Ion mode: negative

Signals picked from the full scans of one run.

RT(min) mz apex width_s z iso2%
0.17 362.708 4.1e1 9 - -
0.19 301.777 5.1e1 17 - -
0.27 250.932 5.1e1 21 - -
0.31 301.772 4.3e1 15 - -
0.34 300.781 4.7e1 6 - -
0.41 363.704 3.6e1 9 - -
0.49 307.772 5.7e1 29 - -
0.51 310.775 4.4e1 5 - -
0.53 308.771 6.0e1 15 - -
0.53 298.782 3.8e1 13 - -
0.60 304.776 8.8e1 11 - -
0.60 305.774 6.3e1 9 - -
0.61 300.778 5.4e1 16 - -
0.63 306.773 6.8e1 6 - -
0.71 272.944 1.2e3 4 - -
0.71 288.923 9.5e2 5 1 -
0.71 402.901 7.8e2 4 - -
0.71 516.878 7.3e2 4 - -
0.71 274.946 6.5e2 5 - -
0.71 273.950 5.5e2 5 - -
0.71 386.924 4.4e2 4 - -
0.71 418.878 4.4e2 4 - -
0.71 304.903 3.8e2 5 - -
0.71 174.947 3.7e2 6 - -
0.71 630.854 2.5e2 4 - -
0.71 534.854 2.4e2 4 - -
0.71 387.925 2.1e2 4 - -
0.71 662.808 2.0e2 4 - -
0.71 533.856 1.9e2 4 - -
0.71 114.983 1.2e2 5 - -
0.71 506.858 1.1e2 4 - -
0.71 146.954 1.1e2 5 - -
0.73 130.977 1.5e2 5 - -
0.73 102.984 5.6e1 4 - -
0.75 214.939 2.0e2 5 - -
0.77 158.969 7.3e2 6 - -
0.80 333.045 3.0e2 6 - -
0.82 678.623 7.8e1 5 - -
0.85 245.033 3.0e2 5 - -
0.85 640.675 1.4e2 4 - -
0.85 107.989 4.6e1 4 - -
0.87 368.819 1.7e2 4 - -
0.87 504.747 1.6e2 4 - -
0.87 165.032 1.1e2 4 - -
0.87 259.013 1.0e2 6 - -
0.88 565.025 4.3e2 6 - -
0.88 360.706 1.7e2 7 - -
0.88 362.703 1.4e2 7 - -
0.90 329.967 2.3e2 6 - -
0.92 536.147 3.6e3 3 1 -
0.92 195.042 8.5e2 4 - -
0.94 437.034 3.0e3 6 - -
0.94 911.015 2.8e3 3 1 45
0.94 424.012 1.4e3 3 - -
0.94 897.001 1.4e3 3 - -
0.94 372.028 9.8e2 3 - -
0.94 899.002 5.8e2 3 - -
0.94 341.095 5.0e2 3 - -
0.94 874.067 3.1e2 4 - -
0.94 1146.018 1.9e2 4 - -
0.94 209.059 1.1e2 4 - -
0.94 404.091 6.4e1 13 - -
0.95 438.027 1.9e3 4 - -
0.95 571.951 3.0e2 5 - -
0.95 540.038 1.4e2 5 - -
0.95 557.924 1.0e2 5 - -
0.95 784.964 9.6e1 5 - -
0.95 561.911 7.4e1 4 - -
0.95 375.947 5.0e1 9 - -
0.97 294.990 6.9e1 10 - -
0.99 306.064 3.2e2 5 - -
0.99 427.050 1.9e2 11 - -
0.99 133.007 1.6e2 9 - -
0.99 114.999 8.7e1 5 - -
0.99 333.047 4.2e1 7 - -
1.02 243.889 1.0e2 11 - -
1.02 197.899 9.1e1 16 - -
1.02 242.851 4.3e1 9 - -
1.02 245.887 4.0e1 8 - -
1.05 406.768 3.5e1 10 - -
1.09 240.849 4.5e1 10 - -
1.09 400.769 3.8e1 7 - -
1.11 248.930 4.4e1 12 - -
1.11 404.768 4.2e1 8 - -
1.11 142.993 4.1e1 12 - -
1.14 402.768 5.2e1 13 - -
1.14 246.930 4.3e1 14 - -
1.14 403.769 3.9e1 6 - -
1.21 305.771 3.7e1 16 - -
1.24 308.770 3.7e1 14 - -
1.26 240.854 4.4e1 11 - -
1.26 307.777 3.8e1 10 - -
1.29 424.009 5.6e2 4 - -
1.29 210.035 2.5e2 5 - -
1.29 643.147 1.3e2 7 1 -
1.29 106.976 1.2e2 4 - -
1.29 161.886 8.4e1 53 - -
1.29 248.928 5.7e1 29 - -
1.29 246.925 5.1e1 15 - -
1.31 250.930 4.6e1 11 - -
1.31 575.909 4.2e1 4 - -
1.33 172.980 9.5e1 5 - -
1.33 376.790 4.8e1 6 - -
1.33 150.978 4.5e1 4 - -
1.34 619.989 4.1e1 10 - -
1.43 669.055 1.7e2 5 1 -
1.43 361.982 1.7e2 7 - -
1.43 354.980 6.4e1 6 - -
1.43 232.945 6.3e1 6 - -
1.45 306.063 5.3e2 6 - -
1.45 540.035 4.9e2 4 - -
1.45 272.077 1.9e2 5 - -
1.45 431.938 1.1e2 6 - -
1.45 430.939 9.2e1 5 - -
1.45 427.940 9.0e1 7 - -
1.45 662.063 8.0e1 3 - -
1.45 254.067 7.8e1 5 - -
1.45 726.964 5.7e1 6 - -
1.46 870.972 1.0e2 6 - -
1.48 438.024 2.5e3 6 1 15
1.48 1182.136 1.6e2 4 - -
1.48 530.944 1.1e2 6 - -
1.48 178.011 7.7e1 5 - -
1.48 633.818 4.5e1 8 - -
1.48 531.935 4.3e1 6 - -
1.50 437.035 2.9e3 5 - -
1.50 436.527 2.8e3 4 1 4
1.50 1366.016 1.6e3 4 1 92
1.50 372.027 1.1e3 5 1 11
1.50 928.977 1.0e3 5 - -
1.50 930.977 7.6e2 5 1 39
1.50 563.903 6.1e2 5 1 55
1.50 911.015 5.0e2 5 1 49
1.50 873.057 4.5e2 4 - -
1.50 561.903 4.5e2 6 - -
1.50 560.904 3.8e2 5 - -
1.50 562.904 3.3e2 5 - -
1.50 557.907 2.9e2 6 - -
1.50 437.359 2.9e2 4 - -
1.50 559.903 2.6e2 5 - -
1.50 895.040 2.0e2 4 - -
1.50 438.373 1.7e2 6 - -
1.50 922.975 1.5e2 3 - -
1.50 1026.937 1.4e2 4 - -
1.50 421.002 1.2e2 7 - -
1.50 537.950 1.1e2 5 - -
1.50 290.973 9.1e1 3 - -
1.50 876.051 7.0e1 4 - -
1.50 627.839 6.5e1 4 - -
1.50 1060.008 6.4e1 4 - -
1.50 1070.862 5.9e1 4 - -
1.50 452.025 4.7e1 5 - -
1.50 621.843 4.6e1 7 - -
1.50 624.834 4.2e1 6 - -
1.51 491.945 2.6e2 7 1 59
1.51 534.941 6.0e1 6 - -
1.51 649.943 5.4e1 5 - -
1.53 639.855 1.1e2 4 - -
1.53 622.976 6.6e1 6 - -
1.53 637.829 5.8e1 6 1 -
1.53 495.945 5.6e1 7 - -
1.58 128.030 1.0e2 8 - -
1.62 164.886 1.1e2 166 - -
1.62 607.942 3.9e1 8 - -
1.63 310.775 3.9e1 4 - -
1.65 307.770 5.3e1 6 - -
1.65 246.926 4.7e1 18 - -
1.68 305.773 5.6e1 16 - -
1.70 304.774 8.0e1 121 - -
1.70 302.774 6.9e1 79 - -
1.70 306.774 6.1e1 44 - -
1.70 308.773 5.2e1 52 - -
1.72 302.771 6.4e1 8 - -
1.75 422.012 5.1e1 6 - -
1.77 250.933 5.3e1 45 - -
1.79 436.023 9.9e2 5 1 22
1.79 491.938 5.1e1 6 - -
1.84 763.185 2.3e2 5 1 -
1.85 611.121 4.1e2 5 - -
1.85 669.032 6.2e1 4 - -
1.87 513.127 1.9e2 5 - -
1.87 300.778 4.1e1 14 - -
1.90 246.927 3.8e1 47 - -
1.92 240.857 3.7e1 31 - -
1.94 763.184 2.0e2 4 - -
1.94 515.144 8.5e1 5 - -
1.96 450.035 2.1e3 5 1 39
1.96 645.158 8.1e1 9 - -
1.96 305.775 4.9e1 11 - -
1.97 386.043 1.4e2 3 - -
1.97 551.961 1.1e2 5 - -
1.97 647.180 6.2e1 8 - -
2.01 310.771 3.9e1 16 - -
2.06 158.886 8.3e1 135 - -
2.11 306.773 5.7e1 24 - -
2.16 436.020 3.7e1 8 - -
2.18 303.775 4.6e1 8 - -
2.19 500.124 2.6e2 7 - -
2.21 501.120 8.2e1 4 - -
2.21 308.771 4.9e1 17 - -
